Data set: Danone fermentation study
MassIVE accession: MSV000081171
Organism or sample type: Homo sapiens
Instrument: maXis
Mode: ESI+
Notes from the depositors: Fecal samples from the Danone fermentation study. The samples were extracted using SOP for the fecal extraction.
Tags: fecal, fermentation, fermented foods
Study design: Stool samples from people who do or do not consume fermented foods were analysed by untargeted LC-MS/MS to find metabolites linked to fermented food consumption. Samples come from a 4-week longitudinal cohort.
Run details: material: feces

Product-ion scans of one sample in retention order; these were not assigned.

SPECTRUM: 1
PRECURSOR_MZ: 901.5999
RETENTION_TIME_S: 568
mz, intensity %
87.044, 2
158.965, 2
226.952, 5
430.922, 2
841.918, 4
878.600, 9
879.101, 5
879.607, 5
880.096, 2
880.619, 2
899.117, 7
899.269, 2
899.619, 8
901.603, 100

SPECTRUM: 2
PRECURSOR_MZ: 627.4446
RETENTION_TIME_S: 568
mz, intensity %
117.091, 55
158.961, 49
175.130, 61
186.124, 72
226.952, 100
247.831, 51
273.193, 66
284.820, 63
331.232, 50
389.249, 64
409.275, 63
561.365, 59
563.379, 60
625.413, 72

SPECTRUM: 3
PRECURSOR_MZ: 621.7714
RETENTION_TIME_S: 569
mz, intensity %
117.093, 11
158.967, 15
186.122, 32
216.915, 16
226.948, 23
247.160, 24
380.751, 15
389.251, 12
563.370, 13
618.406, 13
618.746, 63
619.085, 66
619.367, 100
619.423, 71

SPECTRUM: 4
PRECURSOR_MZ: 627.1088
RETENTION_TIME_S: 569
mz, intensity %
81.030, 36
117.091, 100
186.127, 49
215.144, 57
226.952, 96
244.164, 48
267.177, 80
305.879, 42
352.897, 38
389.250, 41
447.293, 39
621.431, 43
625.400, 38
627.109, 79

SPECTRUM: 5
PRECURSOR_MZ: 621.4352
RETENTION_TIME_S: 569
mz, intensity %
117.089, 41
218.923, 20
247.829, 35
302.215, 25
389.250, 26
409.269, 33
438.294, 27
447.294, 29
496.330, 27
505.327, 23
618.073, 23
618.744, 92
619.072, 82
619.416, 100

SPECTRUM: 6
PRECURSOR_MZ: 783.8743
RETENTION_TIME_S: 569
mz, intensity %
87.045, 14
158.961, 10
226.951, 11
345.239, 7
445.276, 9
763.028, 9
764.196, 37
764.527, 33
764.861, 39
765.193, 22
765.542, 7
781.533, 16
781.912, 12
783.877, 100

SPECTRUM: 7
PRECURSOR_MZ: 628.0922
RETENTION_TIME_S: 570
mz, intensity %
81.032, 8
117.088, 6
157.124, 6
175.135, 5
186.124, 9
215.146, 6
226.951, 12
248.163, 4
302.203, 5
387.238, 5
505.333, 5
563.375, 5
621.415, 4
628.089, 100

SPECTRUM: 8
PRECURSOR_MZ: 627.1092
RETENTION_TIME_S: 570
mz, intensity %
81.032, 62
90.975, 52
157.123, 50
158.964, 68
186.124, 57
213.102, 52
247.827, 51
267.175, 100
325.218, 63
389.256, 59
447.298, 73
496.331, 45
505.337, 54
563.377, 65

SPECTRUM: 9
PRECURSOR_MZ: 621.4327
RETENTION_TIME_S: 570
mz, intensity %
99.082, 21
117.090, 19
175.133, 16
215.146, 30
267.175, 19
324.874, 15
438.287, 15
467.302, 15
618.074, 18
618.743, 90
619.081, 100
619.367, 49
619.423, 60
619.747, 31

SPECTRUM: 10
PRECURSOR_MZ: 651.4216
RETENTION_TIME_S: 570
mz, intensity %
158.967, 7
226.956, 12
243.943, 6
337.104, 82
338.109, 17
628.095, 12
628.762, 100
629.095, 76
629.430, 57
629.768, 30
630.096, 9
637.177, 8
648.433, 11
649.444, 12

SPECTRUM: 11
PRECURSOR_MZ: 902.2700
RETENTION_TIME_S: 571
mz, intensity %
87.061, 2
203.167, 1
226.996, 3
842.377, 2
842.418, 2
878.761, 7
879.269, 7
879.758, 3
880.274, 2
899.292, 7
899.463, 2
899.796, 9
900.288, 4
902.272, 100

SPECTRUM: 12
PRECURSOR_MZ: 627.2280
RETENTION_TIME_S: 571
mz, intensity %
186.160, 88
215.186, 51
226.995, 41
247.878, 55
267.227, 41
273.242, 41
331.274, 46
389.327, 49
409.345, 61
438.371, 63
447.380, 62
505.421, 42
563.484, 50
621.538, 100

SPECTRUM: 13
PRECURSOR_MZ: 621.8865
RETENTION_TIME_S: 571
mz, intensity %
81.046, 29
117.113, 19
186.158, 29
215.186, 18
233.215, 17
244.211, 21
247.875, 23
305.927, 18
389.325, 25
618.870, 74
619.195, 100
619.485, 53
619.529, 68
619.867, 25

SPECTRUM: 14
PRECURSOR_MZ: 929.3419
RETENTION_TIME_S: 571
mz, intensity %
117.112, 17
175.166, 15
226.993, 34
505.430, 33
563.485, 17
621.534, 47
679.585, 36
680.580, 20
737.646, 46
795.696, 36
853.754, 30
854.735, 16
911.802, 20
929.344, 100

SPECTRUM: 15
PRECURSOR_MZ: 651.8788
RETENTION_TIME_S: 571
mz, intensity %
226.993, 11
337.169, 67
338.169, 19
628.206, 13
628.544, 12
628.880, 100
629.216, 100
629.552, 76
629.884, 37
630.229, 5
630.551, 7
648.570, 9
648.894, 5
649.577, 9

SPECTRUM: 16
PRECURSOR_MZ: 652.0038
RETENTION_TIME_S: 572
mz, intensity %
337.232, 58
338.233, 14
628.332, 6
628.665, 13
629.000, 100
629.335, 97
629.670, 69
630.003, 25
630.340, 13
630.670, 5
637.443, 6
637.684, 6
648.670, 5
649.642, 4

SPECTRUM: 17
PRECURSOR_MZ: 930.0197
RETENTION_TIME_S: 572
mz, intensity %
175.196, 28
447.462, 41
561.582, 22
563.592, 37
621.656, 30
622.651, 25
677.694, 24
679.722, 48
737.780, 42
795.847, 23
796.853, 22
853.907, 33
902.458, 23
930.026, 100

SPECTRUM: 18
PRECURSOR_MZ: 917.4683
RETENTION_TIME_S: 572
mz, intensity %
117.134, 8
159.024, 6
227.034, 5
244.258, 7
302.321, 5
505.524, 5
679.715, 6
737.778, 6
795.839, 5
893.960, 13
894.465, 9
911.974, 7
914.979, 9
917.473, 100

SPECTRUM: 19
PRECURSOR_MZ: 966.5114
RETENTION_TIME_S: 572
mz, intensity %
227.037, 11
363.071, 2
672.389, 3
902.948, 3
930.988, 7
931.482, 8
932.001, 89
932.500, 100
933.002, 53
933.509, 23
934.024, 5
934.507, 5
962.995, 3
966.522, 4

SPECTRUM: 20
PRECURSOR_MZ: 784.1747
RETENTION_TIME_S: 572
mz, intensity %
99.117, 4
177.192, 4
184.958, 4
227.037, 6
698.727, 4
764.478, 20
764.825, 25
765.152, 8
765.487, 6
780.212, 4
781.843, 5
782.178, 9
782.496, 4
784.169, 100

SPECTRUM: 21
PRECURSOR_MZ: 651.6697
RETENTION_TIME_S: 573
mz, intensity %
337.231, 43
338.233, 11
339.243, 3
448.070, 3
628.325, 6
628.669, 8
629.001, 88
629.333, 100
629.670, 67
630.004, 27
630.343, 8
648.011, 4
648.365, 4
648.690, 6

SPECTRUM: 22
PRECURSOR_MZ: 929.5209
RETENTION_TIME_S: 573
mz, intensity %
227.037, 21
389.397, 15
447.466, 16
505.525, 18
563.586, 29
564.602, 14
621.652, 31
677.701, 14
679.721, 20
737.789, 22
795.846, 23
853.902, 15
901.934, 14
929.521, 100

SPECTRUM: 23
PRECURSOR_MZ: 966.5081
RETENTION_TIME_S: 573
mz, intensity %
159.022, 5
227.036, 10
320.989, 3
431.077, 3
930.989, 6
931.473, 9
932.000, 100
932.502, 92
932.777, 2
933.003, 49
933.510, 18
934.003, 8
962.992, 3
966.503, 7

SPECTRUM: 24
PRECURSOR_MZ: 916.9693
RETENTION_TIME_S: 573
mz, intensity %
117.136, 8
175.200, 7
227.037, 11
273.294, 6
331.356, 8
447.458, 7
505.525, 7
679.719, 12
853.914, 6
893.962, 13
894.460, 9
912.978, 6
914.517, 6
916.972, 100

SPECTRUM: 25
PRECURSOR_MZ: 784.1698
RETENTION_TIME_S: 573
mz, intensity %
227.040, 7
762.811, 4
764.487, 10
764.813, 21
765.151, 17
765.488, 8
765.831, 4
780.807, 4
781.834, 5
781.906, 3
782.186, 6
782.370, 4
782.513, 4
784.172, 100

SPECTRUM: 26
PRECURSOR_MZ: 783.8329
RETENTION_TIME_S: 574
mz, intensity %
155.131, 4
175.198, 4
227.035, 12
409.917, 6
698.742, 4
764.487, 10
764.813, 19
765.155, 15
765.488, 7
765.875, 3
780.811, 9
781.823, 9
782.159, 7
783.834, 100

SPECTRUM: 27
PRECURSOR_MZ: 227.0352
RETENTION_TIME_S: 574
mz, intensity %
91.011, 100
91.882, 2
143.169, 3
158.953, 2
159.023, 50
162.033, 3
182.962, 3
197.180, 2
227.038, 2

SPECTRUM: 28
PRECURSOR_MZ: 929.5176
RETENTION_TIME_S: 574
mz, intensity %
117.133, 14
227.037, 18
291.328, 19
389.401, 15
447.465, 24
505.526, 25
563.599, 24
621.653, 23
679.715, 26
737.784, 21
795.841, 30
853.912, 29
854.916, 12
929.521, 100

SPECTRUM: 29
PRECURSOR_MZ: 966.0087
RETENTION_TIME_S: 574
mz, intensity %
159.021, 4
227.038, 12
337.231, 4
338.238, 4
931.003, 4
931.478, 9
931.823, 3
931.999, 100
932.504, 99
933.006, 53
933.507, 20
934.022, 6
962.027, 3
966.008, 5

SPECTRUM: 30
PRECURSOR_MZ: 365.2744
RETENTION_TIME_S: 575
mz, intensity %
91.011, 14
130.038, 1
159.025, 6
184.962, 1
227.038, 10
228.042, 1
228.144, 1
243.191, 3
252.821, 1
283.323, 1
314.016, 1
325.320, 1
363.382, 3
365.274, 100

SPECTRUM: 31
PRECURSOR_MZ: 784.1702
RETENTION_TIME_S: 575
mz, intensity %
87.076, 7
157.184, 5
227.039, 5
243.019, 4
763.807, 3
764.132, 4
764.487, 11
764.820, 23
765.135, 7
765.481, 5
781.499, 5
782.186, 5
782.528, 5
784.171, 100

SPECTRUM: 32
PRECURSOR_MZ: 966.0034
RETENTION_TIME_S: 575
mz, intensity %
217.006, 4
227.037, 12
337.231, 11
931.002, 4
931.477, 6
931.875, 3
931.996, 88
932.503, 100
933.006, 40
933.504, 23
934.012, 6
961.531, 5
962.010, 6
966.017, 5

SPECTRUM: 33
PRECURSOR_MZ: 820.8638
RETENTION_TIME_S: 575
mz, intensity %
217.002, 7
227.038, 23
244.029, 4
764.487, 13
764.814, 5
765.160, 12
797.844, 7
798.343, 5
798.864, 5
805.831, 4
817.869, 4
818.387, 4
818.904, 6
820.867, 100

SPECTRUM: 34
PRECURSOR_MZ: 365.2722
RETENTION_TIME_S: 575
mz, intensity %
91.010, 7
159.024, 12
184.963, 1
186.924, 1
209.219, 1
226.993, 1
227.037, 7
228.044, 2
252.966, 1
303.175, 1
303.272, 1
363.309, 1
363.380, 2
365.274, 100

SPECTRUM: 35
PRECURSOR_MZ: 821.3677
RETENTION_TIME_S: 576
mz, intensity %
133.041, 6
227.041, 21
566.584, 5
764.492, 7
765.148, 5
786.310, 9
797.861, 21
798.359, 5
798.869, 8
817.874, 5
818.392, 11
818.879, 10
819.387, 9
821.368, 100

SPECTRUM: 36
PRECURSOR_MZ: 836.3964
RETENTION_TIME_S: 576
mz, intensity %
99.116, 18
159.022, 16
227.038, 66
431.075, 23
438.458, 33
496.521, 21
554.579, 14
567.105, 15
583.620, 21
783.823, 17
784.181, 16
784.505, 20
834.880, 18
836.399, 100

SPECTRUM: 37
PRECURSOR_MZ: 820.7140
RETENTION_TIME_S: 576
mz, intensity %
157.156, 6
226.994, 13
365.203, 5
420.965, 5
498.992, 5
765.011, 8
797.705, 7
798.201, 8
798.711, 5
816.222, 4
817.379, 6
818.219, 8
818.760, 7
820.714, 100

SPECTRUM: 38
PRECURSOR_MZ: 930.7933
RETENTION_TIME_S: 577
mz, intensity %
87.061, 4
226.992, 5
389.322, 5
447.380, 4
505.436, 5
563.485, 5
621.547, 5
795.695, 4
907.795, 6
908.293, 11
908.785, 7
928.313, 5
928.821, 6
930.801, 100

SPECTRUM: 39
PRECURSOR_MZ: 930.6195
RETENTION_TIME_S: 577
mz, intensity %
226.952, 7
447.292, 3
505.326, 3
563.387, 3
621.420, 4
679.462, 4
737.511, 4
853.593, 3
907.617, 7
908.117, 6
908.625, 3
928.143, 4
928.649, 7
930.622, 100

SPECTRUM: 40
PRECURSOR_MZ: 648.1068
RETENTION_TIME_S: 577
mz, intensity %
117.089, 4
226.950, 4
273.193, 4
337.106, 48
338.108, 10
603.417, 3
628.093, 6
628.763, 64
629.100, 65
629.425, 18
629.775, 10
645.411, 8
646.428, 5
648.109, 100

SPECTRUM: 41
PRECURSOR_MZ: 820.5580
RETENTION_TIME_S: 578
mz, intensity %
158.964, 10
226.952, 16
243.947, 6
362.928, 7
764.191, 9
764.537, 11
764.845, 5
786.017, 6
797.546, 18
798.041, 10
817.579, 7
817.861, 6
818.585, 8
820.556, 100

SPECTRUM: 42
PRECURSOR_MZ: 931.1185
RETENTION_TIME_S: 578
mz, intensity %
87.044, 2
226.952, 3
564.379, 2
737.510, 3
792.593, 3
793.603, 2
885.100, 2
907.615, 8
908.122, 3
908.623, 6
928.139, 9
928.647, 7
929.164, 12
931.123, 100

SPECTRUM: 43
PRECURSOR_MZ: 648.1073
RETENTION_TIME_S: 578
mz, intensity %
90.975, 4
184.887, 5
216.920, 4
226.948, 6
337.067, 4
337.105, 54
338.106, 4
628.087, 5
628.760, 31
629.098, 34
629.424, 24
629.759, 4
646.430, 9
648.108, 100

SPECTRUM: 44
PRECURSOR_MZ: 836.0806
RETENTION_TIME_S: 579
mz, intensity %
117.090, 11
158.965, 12
226.950, 52
305.877, 10
344.897, 8
362.925, 10
430.914, 16
554.370, 10
566.895, 13
783.534, 14
783.871, 23
784.213, 17
833.612, 15
836.083, 100

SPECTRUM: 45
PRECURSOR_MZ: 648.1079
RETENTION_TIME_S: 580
mz, intensity %
117.088, 2
215.150, 2
226.950, 2
247.835, 1
267.180, 2
337.105, 14
338.111, 3
409.281, 2
628.069, 2
628.759, 4
629.092, 8
629.429, 5
646.439, 3
648.109, 100

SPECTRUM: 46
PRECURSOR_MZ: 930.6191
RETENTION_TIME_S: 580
mz, intensity %
87.044, 2
226.949, 2
362.928, 1
792.618, 2
878.601, 1
879.584, 1
885.114, 1
907.610, 8
908.115, 8
908.612, 3
909.138, 1
928.147, 9
928.651, 7
930.620, 100

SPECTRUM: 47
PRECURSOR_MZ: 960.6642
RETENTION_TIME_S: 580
mz, intensity %
175.141, 2
226.950, 7
795.540, 2
907.606, 2
930.543, 2
930.622, 14
931.142, 13
931.645, 14
932.141, 13
932.654, 4
957.342, 2
957.647, 3
958.211, 3
960.666, 100

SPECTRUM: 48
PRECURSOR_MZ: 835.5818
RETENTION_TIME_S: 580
mz, intensity %
99.080, 8
158.964, 12
226.950, 53
430.913, 12
496.828, 12
525.356, 16
583.889, 7
612.420, 10
698.484, 7
702.865, 9
728.496, 7
783.866, 11
784.537, 8
835.581, 100

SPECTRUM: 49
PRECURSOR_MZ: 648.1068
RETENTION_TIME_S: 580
mz, intensity %
226.953, 2
244.164, 1
247.830, 2
267.177, 2
272.185, 1
337.103, 9
409.266, 1
563.373, 1
621.422, 1
628.755, 4
629.088, 2
646.415, 2
646.450, 2
648.108, 100

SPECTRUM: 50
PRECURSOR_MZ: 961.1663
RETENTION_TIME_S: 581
mz, intensity %
226.949, 4
352.892, 3
930.619, 11
931.121, 11
931.625, 6
932.132, 6
932.661, 3
933.147, 3
957.649, 2
958.199, 3
958.685, 2
959.194, 4
959.661, 30
961.167, 100

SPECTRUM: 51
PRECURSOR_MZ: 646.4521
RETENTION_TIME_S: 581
mz, intensity %
81.031, 31
117.090, 26
244.165, 23
247.833, 34
267.181, 23
286.860, 37
337.103, 100
438.284, 25
447.295, 25
563.378, 31
621.428, 33
628.071, 24
628.763, 30
629.084, 25

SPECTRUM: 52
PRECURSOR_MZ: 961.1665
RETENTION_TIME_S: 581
mz, intensity %
226.955, 2
930.617, 4
931.116, 3
931.637, 6
932.136, 3
932.659, 1
957.187, 1
957.617, 1
957.668, 2
958.175, 3
958.679, 4
959.187, 4
959.655, 19
961.167, 100

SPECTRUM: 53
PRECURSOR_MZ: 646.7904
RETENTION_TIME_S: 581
mz, intensity %
117.092, 81
157.121, 35
226.953, 38
267.181, 39
325.219, 37
337.107, 100
389.251, 29
447.299, 42
495.329, 31
563.364, 31
583.390, 30
611.391, 47
641.129, 31
644.499, 29

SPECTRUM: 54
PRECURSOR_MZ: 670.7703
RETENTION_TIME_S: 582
mz, intensity %
90.976, 7
226.952, 14
362.914, 8
430.910, 10
646.416, 6
647.440, 17
647.782, 17
648.104, 89
648.440, 100
648.770, 51
649.108, 28
649.448, 7
667.109, 11
667.419, 7

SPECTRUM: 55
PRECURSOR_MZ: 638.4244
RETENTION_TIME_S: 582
mz, intensity %
81.031, 12
90.977, 10
99.081, 12
117.090, 14
158.964, 19
226.950, 36
267.180, 18
273.183, 14
362.916, 13
380.246, 13
430.907, 10
438.282, 15
447.294, 13
638.424, 100

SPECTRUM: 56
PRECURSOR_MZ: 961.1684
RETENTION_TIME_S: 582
mz, intensity %
226.952, 2
621.416, 1
679.466, 1
853.564, 1
930.616, 4
931.116, 3
931.625, 1
932.130, 1
932.655, 1
958.193, 3
958.697, 3
959.181, 3
959.655, 17
961.166, 100

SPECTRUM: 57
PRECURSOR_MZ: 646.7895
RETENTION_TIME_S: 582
mz, intensity %
81.032, 67
117.092, 38
215.140, 35
226.951, 46
247.831, 49
267.179, 36
273.184, 46
337.106, 100
389.247, 30
447.288, 47
467.301, 30
496.332, 30
561.360, 33
621.417, 33

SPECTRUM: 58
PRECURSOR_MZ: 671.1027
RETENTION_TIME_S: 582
mz, intensity %
158.969, 5
226.946, 8
637.470, 5
647.437, 18
647.777, 14
648.109, 80
648.438, 100
648.775, 56
649.107, 27
649.448, 15
649.776, 7
667.452, 10
667.795, 8
669.432, 51

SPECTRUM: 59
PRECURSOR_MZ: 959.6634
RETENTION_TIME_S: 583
mz, intensity %
226.950, 13
445.280, 7
447.299, 8
563.383, 5
679.460, 7
795.534, 5
923.620, 6
930.618, 12
931.120, 14
931.627, 5
953.551, 6
957.508, 6
957.677, 5
959.655, 100

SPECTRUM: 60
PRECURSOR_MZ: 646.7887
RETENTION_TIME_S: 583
mz, intensity %
117.091, 43
175.132, 23
226.949, 47
244.164, 29
247.827, 44
305.872, 40
337.103, 100
380.246, 24
389.253, 52
409.270, 26
438.284, 29
447.288, 25
467.318, 24
505.334, 28

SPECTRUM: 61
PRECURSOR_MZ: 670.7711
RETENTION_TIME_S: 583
mz, intensity %
158.965, 7
200.953, 4
226.950, 24
331.201, 4
362.923, 5
647.436, 10
647.770, 10
648.006, 4
648.107, 100
648.260, 4
648.442, 100
648.777, 55
649.108, 29
667.119, 6

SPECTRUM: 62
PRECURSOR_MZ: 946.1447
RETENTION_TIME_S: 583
mz, intensity %
117.089, 6
158.960, 5
215.139, 5
226.954, 13
621.427, 5
783.534, 5
795.546, 8
911.623, 7
922.615, 5
943.168, 6
943.639, 5
944.164, 9
944.633, 6
946.143, 100

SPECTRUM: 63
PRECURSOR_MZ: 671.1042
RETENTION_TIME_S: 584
mz, intensity %
158.964, 7
226.951, 11
362.925, 5
647.435, 11
647.765, 7
647.811, 4
648.108, 100
648.443, 89
648.777, 68
649.113, 31
649.444, 14
649.782, 4
667.782, 4
669.433, 24

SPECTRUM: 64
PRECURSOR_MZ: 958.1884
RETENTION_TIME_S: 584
mz, intensity %
158.965, 29
226.951, 45
447.290, 24
503.317, 19
505.327, 22
563.375, 38
621.413, 35
651.872, 18
737.503, 35
795.542, 27
853.595, 27
873.595, 17
953.643, 22
958.191, 100

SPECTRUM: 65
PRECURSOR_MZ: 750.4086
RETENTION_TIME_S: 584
mz, intensity %
158.968, 6
226.948, 9
331.149, 6
654.338, 4
693.357, 15
694.335, 4
695.351, 6
709.382, 100
710.387, 56
711.378, 47
712.381, 15
725.148, 5
747.492, 8
748.493, 5

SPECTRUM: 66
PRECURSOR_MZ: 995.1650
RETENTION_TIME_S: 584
mz, intensity %
158.962, 9
184.891, 5
226.951, 21
337.104, 8
350.803, 4
362.930, 7
960.159, 6
960.667, 86
961.002, 4
961.166, 100
961.671, 72
962.180, 24
967.661, 4
995.164, 5

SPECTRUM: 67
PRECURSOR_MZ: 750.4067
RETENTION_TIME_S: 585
mz, intensity %
226.950, 7
362.927, 4
387.203, 4
447.911, 3
631.436, 4
693.347, 13
694.354, 5
709.244, 3
709.381, 100
710.384, 43
711.382, 53
712.378, 20
747.483, 6
748.496, 7

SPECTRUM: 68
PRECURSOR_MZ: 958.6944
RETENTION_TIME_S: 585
mz, intensity %
158.966, 26
226.950, 40
362.925, 19
505.334, 26
563.379, 21
621.421, 41
679.460, 26
680.470, 19
737.513, 37
795.548, 36
853.587, 30
911.609, 18
957.163, 21
958.694, 100

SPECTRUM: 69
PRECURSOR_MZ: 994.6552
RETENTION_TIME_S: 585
mz, intensity %
216.924, 7
226.950, 22
337.106, 5
430.923, 4
959.657, 12
960.146, 11
960.668, 84
961.070, 6
961.167, 100
961.673, 64
962.165, 23
962.670, 9
963.165, 5
994.650, 6

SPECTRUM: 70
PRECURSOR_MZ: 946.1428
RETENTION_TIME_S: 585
mz, intensity %
117.092, 8
175.131, 10
226.951, 10
244.164, 7
302.206, 10
362.924, 7
389.238, 7
621.430, 10
679.458, 11
737.512, 13
923.144, 9
923.653, 7
944.618, 7
946.143, 100

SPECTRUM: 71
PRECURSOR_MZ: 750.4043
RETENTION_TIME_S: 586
mz, intensity %
158.963, 4
226.948, 8
648.107, 4
693.350, 11
694.354, 6
695.345, 7
709.304, 6
709.378, 100
710.384, 38
711.381, 46
712.384, 21
713.391, 4
747.486, 6
748.509, 6

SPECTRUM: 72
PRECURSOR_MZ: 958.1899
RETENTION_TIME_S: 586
mz, intensity %
157.119, 21
226.946, 35
313.198, 18
505.327, 37
563.380, 22
621.414, 52
679.454, 34
737.500, 47
738.515, 19
795.544, 49
796.541, 28
853.603, 26
936.641, 19
958.188, 100

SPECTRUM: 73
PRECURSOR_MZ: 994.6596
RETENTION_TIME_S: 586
mz, intensity %
226.954, 17
337.104, 7
352.899, 5
362.935, 10
959.630, 12
960.160, 17
960.667, 96
960.903, 5
961.170, 100
961.678, 59
962.169, 35
962.672, 6
963.179, 5
994.645, 5

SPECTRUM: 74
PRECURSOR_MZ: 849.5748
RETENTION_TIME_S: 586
mz, intensity %
226.950, 12
362.924, 6
783.526, 7
814.530, 7
815.535, 7
826.584, 9
827.087, 6
827.570, 5
845.560, 9
846.874, 7
847.099, 9
847.243, 8
847.588, 12
849.577, 100

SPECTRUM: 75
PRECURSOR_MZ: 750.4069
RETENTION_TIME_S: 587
mz, intensity %
226.948, 8
331.145, 4
521.229, 3
693.359, 6
694.350, 8
695.351, 4
709.383, 100
710.386, 43
711.383, 48
712.386, 20
713.389, 3
747.479, 5
748.472, 4
748.521, 4

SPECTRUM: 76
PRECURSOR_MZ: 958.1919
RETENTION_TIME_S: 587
mz, intensity %
81.034, 14
226.948, 33
447.296, 16
545.359, 15
563.370, 28
621.414, 32
679.462, 27
737.505, 30
738.509, 16
777.545, 17
795.545, 23
936.638, 25
937.141, 26
958.198, 100

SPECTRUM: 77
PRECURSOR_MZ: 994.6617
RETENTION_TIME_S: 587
mz, intensity %
90.977, 4
158.963, 7
216.924, 7
226.951, 11
337.109, 7
959.643, 11
960.153, 10
960.668, 77
961.169, 100
961.672, 41
962.172, 19
962.665, 4
990.184, 4
990.666, 6

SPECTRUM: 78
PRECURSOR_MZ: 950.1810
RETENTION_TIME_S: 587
mz, intensity %
87.046, 24
117.093, 22
175.131, 23
226.954, 37
233.174, 21
244.166, 29
621.423, 24
679.453, 25
737.509, 19
795.546, 29
945.635, 28
946.145, 100
946.650, 71
947.159, 23

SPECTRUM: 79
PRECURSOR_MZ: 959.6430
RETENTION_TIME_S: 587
mz, intensity %
87.045, 4
226.952, 9
505.335, 5
621.421, 5
679.460, 4
737.506, 6
853.600, 4
854.585, 3
936.638, 6
937.138, 7
937.643, 5
957.174, 5
957.670, 5
959.647, 100

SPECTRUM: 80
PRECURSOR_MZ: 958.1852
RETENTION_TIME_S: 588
mz, intensity %
226.950, 47
505.335, 17
506.337, 16
563.382, 33
621.413, 21
679.457, 32
737.504, 34
795.553, 16
853.587, 16
911.627, 19
936.635, 35
937.132, 25
937.627, 17
958.195, 100

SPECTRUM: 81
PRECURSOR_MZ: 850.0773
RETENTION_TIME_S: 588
mz, intensity %
158.966, 7
184.887, 5
226.951, 10
362.928, 6
798.062, 7
806.526, 7
826.574, 5
827.078, 11
846.599, 5
847.422, 6
847.593, 16
847.906, 5
848.113, 6
850.079, 100

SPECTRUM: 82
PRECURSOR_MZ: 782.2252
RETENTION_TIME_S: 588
mz, intensity %
157.125, 36
226.952, 63
331.214, 40
389.249, 55
438.799, 26
467.815, 25
496.332, 38
554.366, 31
583.400, 26
737.499, 32
778.194, 26
779.518, 41
780.493, 25
782.228, 100

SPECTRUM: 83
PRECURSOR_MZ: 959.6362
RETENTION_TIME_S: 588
mz, intensity %
226.953, 6
447.294, 4
621.411, 4
679.458, 3
737.501, 3
795.547, 3
931.122, 3
936.640, 9
937.140, 9
937.646, 4
938.145, 3
957.169, 6
957.669, 9
959.638, 100

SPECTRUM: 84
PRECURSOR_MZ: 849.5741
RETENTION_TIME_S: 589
mz, intensity %
158.962, 9
226.952, 15
784.203, 6
805.541, 5
806.537, 5
815.041, 4
826.574, 14
827.047, 7
827.576, 9
846.070, 5
846.564, 7
847.249, 8
847.590, 6
849.576, 100

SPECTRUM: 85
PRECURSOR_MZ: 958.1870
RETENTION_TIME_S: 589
mz, intensity %
226.951, 57
389.252, 33
505.339, 32
563.381, 23
621.411, 44
679.455, 43
737.504, 36
738.495, 23
795.529, 24
911.620, 23
936.634, 74
937.137, 62
937.629, 43
958.185, 100

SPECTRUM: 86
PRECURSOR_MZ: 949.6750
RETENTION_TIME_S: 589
mz, intensity %
87.045, 57
117.090, 35
186.121, 38
226.949, 40
244.163, 30
273.184, 59
505.332, 32
621.423, 30
679.455, 29
737.505, 48
853.596, 30
945.652, 87
946.140, 100
946.645, 56

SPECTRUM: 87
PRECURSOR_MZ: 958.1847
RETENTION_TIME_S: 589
mz, intensity %
87.042, 9
226.954, 26
389.249, 8
447.290, 13
561.358, 11
563.379, 10
621.417, 9
679.460, 10
737.509, 25
795.542, 10
936.640, 24
937.136, 20
937.642, 20
958.187, 100

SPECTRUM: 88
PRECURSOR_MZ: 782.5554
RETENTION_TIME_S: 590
mz, intensity %
226.950, 34
247.828, 54
273.188, 32
305.880, 33
447.292, 46
506.346, 31
583.397, 60
621.426, 32
648.113, 50
721.007, 30
737.499, 35
779.516, 51
780.521, 48
782.559, 100

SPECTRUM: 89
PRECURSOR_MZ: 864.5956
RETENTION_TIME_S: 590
mz, intensity %
158.964, 20
226.951, 43
783.876, 17
784.205, 18
841.582, 55
841.914, 52
842.247, 25
842.590, 29
860.246, 12
860.596, 45
860.913, 36
861.251, 32
861.601, 39
864.597, 100

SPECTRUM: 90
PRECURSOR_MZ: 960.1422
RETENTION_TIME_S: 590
mz, intensity %
226.949, 2
621.416, 2
737.496, 2
853.574, 2
936.637, 6
937.142, 8
937.633, 4
938.141, 2
956.648, 2
957.164, 6
957.663, 6
958.188, 14
958.597, 1
960.142, 100

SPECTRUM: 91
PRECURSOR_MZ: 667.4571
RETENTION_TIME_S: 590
mz, intensity %
90.976, 5
158.965, 11
226.951, 47
268.183, 4
362.923, 8
430.918, 14
647.430, 11
647.758, 13
648.109, 79
648.446, 83
648.778, 48
649.114, 14
649.446, 6
667.455, 100
